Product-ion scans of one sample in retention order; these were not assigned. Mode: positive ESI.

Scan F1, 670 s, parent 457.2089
455.3136 100
454.4979 43
455.5013 20
345.2168 18
233.0890 12
120.9672 6
320.8591 5
346.2165 4
454.2424 4
252.9061 3

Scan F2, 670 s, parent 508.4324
256.2637 100
505.5409 67
284.2947 62
441.2997 56
437.2346 54
506.5524 44
442.3100 37
270.3146 35
438.2544 34
443.3871 32

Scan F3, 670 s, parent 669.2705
362.9274 100
226.9510 85
284.2713 67
430.9168 49
312.2958 47
283.2619 46
311.2985 43
312.2519 33
640.9395 32
667.3972 30

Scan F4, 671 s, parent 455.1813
345.2155 100
452.5160 89
226.2523 88
453.2014 71
453.4905 66
233.0905 57
254.2861 56
230.2527 53
413.2561 48
453.5174 41

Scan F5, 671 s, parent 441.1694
438.5021 100
439.5053 62
438.2426 13
186.2173 7
439.2542 7
187.0465 5
399.3142 5
201.0490 4
275.1118 4
412.4681 4

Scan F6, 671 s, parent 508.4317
256.2602 100
441.2945 96
284.2925 68
129.9860 60
506.5541 58
505.5524 54
270.3176 49
442.2918 47
437.2332 42
506.3974 39

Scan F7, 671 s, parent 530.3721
226.9537 100
158.9615 88
528.3895 53
530.3732 52
109.1088 34
459.1591 33
254.2751 29
510.3605 29
527.2736 28
244.9534 28

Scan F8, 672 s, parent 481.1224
441.2911 100
442.3011 53
478.3966 50
411.7369 29
242.2853 29
478.2612 27
478.3077 25
113.1361 24
397.1182 23
357.1116 22

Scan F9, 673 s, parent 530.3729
226.9519 100
527.2816 45
528.5497 43
158.9655 40
331.1791 34
306.2999 28
527.3621 28
362.9279 27
527.4046 27
294.9486 26

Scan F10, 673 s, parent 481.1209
441.2976 100
461.3889 17
442.3040 16
417.3740 13
313.3579 13
301.7993 11
413.2654 11
388.8507 11
251.1850 10
373.3086 10

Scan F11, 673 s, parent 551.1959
497.2784 100
498.2831 28
508.5447 19
441.2164 10
481.2595 9
475.2998 7
251.0431 6
476.3023 6
509.5419 6
549.2766 5

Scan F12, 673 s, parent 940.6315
522.5950 100
494.5676 66
523.6001 59
226.9523 56
495.5654 32
362.9286 29
523.6785 19
509.5749 17
508.5807 14
634.8762 13

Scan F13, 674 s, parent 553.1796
497.2791 100
498.2834 35
551.3547 30
550.6285 13
508.5450 11
441.2164 10
442.2249 8
499.2798 7
551.6350 6
509.5530 5

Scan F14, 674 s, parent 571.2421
569.3133 100
535.4313 21
569.4014 19
530.5276 14
537.4294 13
475.3076 10
540.3721 9
294.9520 9
398.8899 9
513.2522 9

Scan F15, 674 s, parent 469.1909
265.9621 100
466.3210 38
467.3313 34
467.5355 32
466.5093 28
387.1768 26
197.9772 25
172.1110 24
299.1088 23
313.1783 23

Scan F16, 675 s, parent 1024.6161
494.5658 100
495.5663 47
226.9529 30
522.5972 15
523.5981 10
496.5714 8
494.6627 7
497.5900 7
577.3774 7
628.9269 7

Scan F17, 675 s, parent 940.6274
522.5987 100
494.5656 61
523.5974 50
495.5676 29
226.9509 26
509.5820 26
566.8890 18
634.8799 16
496.5712 16
430.9229 15

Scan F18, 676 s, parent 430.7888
226.9517 100
158.9629 24
228.9681 11
149.0271 9
164.0870 9
237.2013 8
275.1711 8
345.1642 8
227.9845 7
428.3574 7

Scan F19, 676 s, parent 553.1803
551.3533 100
497.2785 72
550.6288 35
508.5390 29
551.6296 27
509.5404 23
498.2812 22
515.2861 16
188.0740 10
285.0056 10

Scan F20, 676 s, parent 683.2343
150.1257 100
343.1227 75
493.2475 61
309.0601 52
613.3422 52
462.3285 51
156.0734 49
185.8970 49
212.1606 49
369.2430 47

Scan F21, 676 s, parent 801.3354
226.9524 100
430.9140 67
799.4727 59
150.1295 41
362.9286 41
431.9096 40
257.0980 34
566.8973 34
797.5572 33
352.8074 29

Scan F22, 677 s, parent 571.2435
569.3139 100
539.3821 89
535.4325 86
536.4359 37
309.2393 28
226.9561 26
530.5233 19
231.1354 13
539.2469 11
227.9560 11

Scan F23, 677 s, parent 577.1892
539.3815 100
575.3593 60
540.3867 41
574.4099 30
541.3781 21
503.4084 19
575.4635 12
254.2835 10
279.2279 10
536.4224 9

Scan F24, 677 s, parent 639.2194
571.4098 100
129.9898 70
570.3210 69
283.2625 59
430.9133 56
569.3106 51
401.9418 51
437.8854 50
574.4167 47
265.9699 38

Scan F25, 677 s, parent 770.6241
226.9512 100
566.8812 34
362.9222 29
498.8993 27
430.9153 26
158.9643 20
767.5264 17
768.5321 14
311.2961 12
122.0970 12

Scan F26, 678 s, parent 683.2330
226.9515 100
597.3271 69
608.3892 68
613.3348 64
173.0837 61
522.5922 61
158.9655 55
648.3312 51
329.2326 50
447.8735 50

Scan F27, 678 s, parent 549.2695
226.9513 100
481.2621 62
547.3747 59
547.4318 42
255.2296 37
508.5403 32
547.3273 32
532.4255 30
545.8708 29
485.3722 27

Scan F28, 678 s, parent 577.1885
539.3863 100
575.3605 72
574.4146 37
541.3836 35
540.3846 32
575.4555 28
575.4094 23
542.3883 17
503.4100 15
254.2843 12

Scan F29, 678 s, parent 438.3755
371.1698 100
284.2999 38
103.9842 34
232.9793 30
371.2930 30
435.2743 30
174.1168 30
420.4250 28
300.9694 27
315.2686 27

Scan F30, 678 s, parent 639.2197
283.2655 100
557.3801 63
637.4771 63
572.4193 60
287.1608 59
536.4402 59
569.3190 58
571.4121 58
637.3934 57
471.3505 55

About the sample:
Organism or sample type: Cyanobacteria
MS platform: maXis
Preparation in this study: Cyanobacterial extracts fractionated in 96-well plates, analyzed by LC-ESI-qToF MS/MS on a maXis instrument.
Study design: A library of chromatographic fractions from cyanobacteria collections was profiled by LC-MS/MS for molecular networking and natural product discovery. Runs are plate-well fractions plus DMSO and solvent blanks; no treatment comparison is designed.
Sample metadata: method: LC-ESI-qToF MS/MS, maXis
Title: Cyanobacteria
